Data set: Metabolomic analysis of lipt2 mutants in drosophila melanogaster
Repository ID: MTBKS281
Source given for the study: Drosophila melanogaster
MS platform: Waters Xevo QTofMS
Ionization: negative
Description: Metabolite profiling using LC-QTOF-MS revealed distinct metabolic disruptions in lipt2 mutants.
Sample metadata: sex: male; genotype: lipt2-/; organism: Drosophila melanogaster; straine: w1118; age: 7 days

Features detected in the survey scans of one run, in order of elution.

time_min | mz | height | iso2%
17.37 | 174.962 | 1.9e1 | -
17.37 | 112.987 | 1.4e1 | -
17.37 | 192.962 | 1.0e1 | -
17.37 | 342.943 | 7.1e0 | -
17.38 | 116.925 | 1.0e1 | -
17.38 | 183.973 | 9.1e0 | -
17.40 | 118.937 | 5.1e0 | -
17.40 | 100.910 | 3.0e0 | -
17.41 | 134.867 | 2.7e1 | -
17.41 | 232.977 | 1.6e1 | -
17.41 | 158.994 | 1.1e1 | -
17.41 | 300.030 | 3.0e0 | -
17.42 | 132.869 | 1.9e1 | -
17.42 | 170.946 | 1.7e1 | -
17.42 | 534.926 | 3.0e0 | -
17.43 | 146.901 | 7.1e0 | -
17.43 | 170.832 | 6.1e0 | -
17.45 | 243.975 | 1.9e1 | -
17.45 | 162.913 | 8.7e0 | -
17.49 | 132.871 | 2.1e1 | -
17.49 | 110.899 | 3.2e0 | -
17.49 | 346.046 | 3.0e0 | -
17.50 | 196.875 | 1.1e1 | -
17.51 | 108.900 | 8.1e0 | -
17.51 | 299.003 | 5.7e0 | -
17.51 | 114.059 | 3.0e0 | -
17.52 | 116.974 | 1.0e1 | -
17.52 | 89.027 | 7.1e0 | -
17.52 | 372.923 | 5.2e0 | -
17.54 | 188.974 | 1.3e1 | -
17.54 | 116.929 | 9.1e0 | -
17.54 | 118.924 | 6.4e0 | -
17.54 | 142.019 | 6.1e0 | -
17.54 | 864.736 | 2.0e0 | -
17.55 | 184.963 | 2.4e1 | -
17.55 | 189.961 | 4.1e0 | -
17.56 | 112.984 | 1.9e1 | -
17.56 | 132.950 | 8.1e0 | -
17.57 | 231.976 | 2.9e1 | -
17.57 | 102.958 | 7.1e0 | -
17.57 | 202.903 | 6.3e0 | -
17.57 | 114.940 | 2.0e0 | -
17.57 | 94.928 | 2.0e0 | -
17.58 | 338.942 | 1.0e1 | -
17.59 | 128.959 | 2.4e1 | -
17.59 | 243.964 | 1.5e1 | -
17.59 | 221.027 | 1.1e1 | -
17.59 | 314.985 | 9.1e0 | -
17.62 | 158.921 | 1.4e1 | -
17.62 | 179.014 | 9.1e0 | -
17.63 | 120.931 | 5.1e0 | -
17.64 | 162.918 | 4.1e0 | -
17.64 | 149.927 | 4.1e0 | -
17.64 | 72.944 | 2.0e0 | -
17.65 | 632.885 | 3.0e0 | -
17.66 | 134.865 | 1.4e1 | -
17.68 | 114.060 | 3.0e0 | -
17.69 | 119.031 | 8.1e0 | -
17.69 | 209.928 | 3.0e0 | -
17.70 | 128.959 | 2.3e1 | -
17.70 | 226.952 | 1.9e1 | -
17.70 | 116.926 | 1.3e1 | -
17.70 | 291.985 | 8.1e0 | -
17.71 | 144.970 | 6.1e0 | -
17.72 | 198.970 | 3.0e0 | -
17.72 | 308.956 | 3.0e0 | -
17.73 | 217.959 | 9.1e0 | -
17.73 | 284.977 | 5.1e0 | -
17.73 | 120.930 | 4.1e0 | -
17.75 | 116.974 | 1.4e1 | -
17.75 | 225.930 | 3.0e0 | -
17.77 | 110.898 | 1.3e1 | -
17.77 | 158.001 | 7.7e0 | -
17.77 | 144.910 | 2.0e0 | -
17.78 | 243.966 | 9.6e0 | -
17.78 | 201.022 | 2.0e0 | -
17.80 | 207.940 | 7.1e0 | -
17.80 | 70.945 | 4.9e0 | -
17.82 | 184.961 | 1.1e1 | -
17.83 | 134.945 | 1.2e1 | -
17.83 | 178.948 | 3.0e0 | -
17.84 | 157.995 | 1.2e1 | -
17.84 | 198.878 | 5.1e0 | -
17.85 | 216.921 | 1.9e1 | -
17.85 | 118.930 | 1.4e1 | -
17.85 | 202.909 | 8.1e0 | -
17.85 | 170.833 | 5.3e0 | -
17.86 | 221.022 | 2.5e1 | -
17.86 | 196.874 | 1.2e1 | -
17.86 | 226.952 | 1.1e1 | -
17.86 | 110.903 | 6.1e0 | -
17.87 | 202.985 | 2.3e1 | -
17.87 | 108.902 | 1.0e1 | -
17.87 | 164.998 | 8.1e0 | -
17.87 | 120.926 | 5.1e0 | -
17.87 | 320.997 | 3.7e0 | -
17.90 | 396.870 | 6.1e0 | -
17.90 | 218.002 | 5.1e0 | -
17.91 | 223.025 | 8.4e0 | -
17.92 | 212.935 | 7.1e0 | -
17.92 | 194.878 | 5.1e0 | -
17.93 | 116.971 | 2.3e1 | -
17.93 | 216.927 | 1.5e1 | -
17.93 | 209.001 | 5.1e0 | -
17.93 | 184.892 | 4.0e0 | -
17.94 | 314.975 | 7.1e0 | -
17.96 | 299.010 | 5.1e0 | -
17.97 | 119.035 | 9.1e0 | -
17.97 | 104.951 | 3.0e0 | -
17.98 | 340.948 | 2.0e0 | -
18.01 | 209.006 | 5.1e0 | -
18.03 | 216.932 | 1.4e1 | -
18.03 | 120.930 | 7.1e0 | -
18.03 | 165.000 | 7.1e0 | -
18.04 | 336.965 | 1.0e1 | -
18.04 | 223.021 | 9.6e0 | -
18.04 | 299.015 | 7.1e0 | -
18.04 | 110.895 | 6.1e0 | -
18.04 | 196.878 | 6.1e0 | -
18.05 | 179.012 | 2.4e1 | -
18.05 | 92.930 | 8.1e0 | -
18.05 | 314.897 | 4.1e0 | -
18.06 | 158.987 | 2.6e1 | -
18.06 | 112.986 | 1.8e1 | -
18.07 | 291.988 | 1.7e1 | -
18.07 | 452.923 | 3.0e0 | -
18.08 | 522.927 | 6.1e0 | -
18.08 | 330.894 | 5.1e0 | -
18.11 | 389.971 | 2.0e0 | -
18.12 | 221.028 | 2.1e1 | -
18.12 | 249.976 | 2.0e1 | -
18.12 | 244.966 | 1.7e1 | -
18.13 | 239.005 | 1.1e1 | -
18.14 | 182.964 | 1.4e1 | -
18.14 | 118.968 | 1.1e1 | -
18.14 | 284.991 | 3.0e0 | -
18.15 | 134.940 | 1.1e1 | -
18.17 | 226.958 | 1.1e1 | -
18.17 | 173.971 | 6.7e0 | -
18.18 | 228.944 | 4.1e0 | -
18.19 | 223.021 | 1.1e1 | -
18.20 | 118.931 | 1.3e1 | -
18.20 | 179.015 | 1.1e1 | -
18.20 | 322.973 | 1.1e1 | -
18.20 | 192.963 | 1.0e1 | -
18.20 | 217.958 | 8.1e0 | -
18.21 | 320.997 | 6.1e0 | -
18.21 | 278.955 | 3.0e0 | -
18.22 | 119.036 | 1.1e1 | -
18.22 | 277.972 | 5.1e0 | -
18.24 | 341.115 | 5.9e0 | -
18.24 | 201.024 | 4.1e0 | -
18.24 | 60.024 | 3.0e0 | -
18.24 | 105.022 | 3.0e0 | -
18.24 | 527.839 | 2.0e0 | -
18.25 | 157.992 | 1.2e1 | -
18.26 | 216.930 | 2.0e1 | -
18.26 | 254.970 | 1.0e1 | -
18.26 | 328.902 | 8.1e0 | -
18.26 | 306.990 | 6.1e0 | -
18.26 | 634.848 | 5.1e0 | -
18.27 | 108.905 | 1.3e1 | -
18.27 | 179.008 | 1.3e1 | -
18.27 | 118.972 | 1.1e1 | -
18.27 | 398.896 | 6.1e0 | -
18.27 | 89.023 | 5.1e0 | -
18.28 | 92.930 | 8.1e0 | -
18.28 | 201.958 | 2.0e0 | -
18.29 | 158.991 | 2.0e1 | -
18.29 | 242.973 | 1.5e1 | -
18.29 | 223.016 | 1.0e1 | -
18.29 | 120.936 | 4.1e0 | -
18.31 | 128.963 | 1.3e1 | -
18.31 | 120.930 | 5.1e0 | -
18.32 | 158.937 | 1.5e1 | -
18.32 | 125.050 | 5.1e0 | -
18.33 | 202.987 | 2.2e1 | -
18.33 | 231.980 | 1.9e1 | -
18.33 | 114.057 | 6.1e0 | -
18.33 | 186.958 | 5.1e0 | -
18.33 | 162.915 | 3.0e0 | -
18.34 | 450.934 | 5.1e0 | -
18.36 | 134.943 | 1.1e1 | -
18.38 | 178.940 | 5.1e0 | -
18.38 | 225.940 | 4.1e0 | -
18.38 | 226.952 | 4.1e0 | -
18.40 | 179.014 | 1.1e1 | -
18.41 | 108.900 | 1.5e1 | -
18.42 | 118.932 | 1.5e1 | -
18.42 | 192.958 | 9.1e0 | -
18.43 | 249.977 | 2.4e1 | -
18.43 | 322.965 | 9.4e0 | -
18.43 | 434.946 | 6.1e0 | -
18.43 | 160.857 | 3.0e0 | -
18.43 | 128.004 | 3.0e0 | -
18.45 | 291.990 | 1.3e1 | -
18.46 | 196.874 | 8.1e0 | -
18.46 | 282.939 | 3.0e0 | -
18.47 | 202.982 | 1.4e1 | -
18.47 | 92.931 | 8.5e0 | -
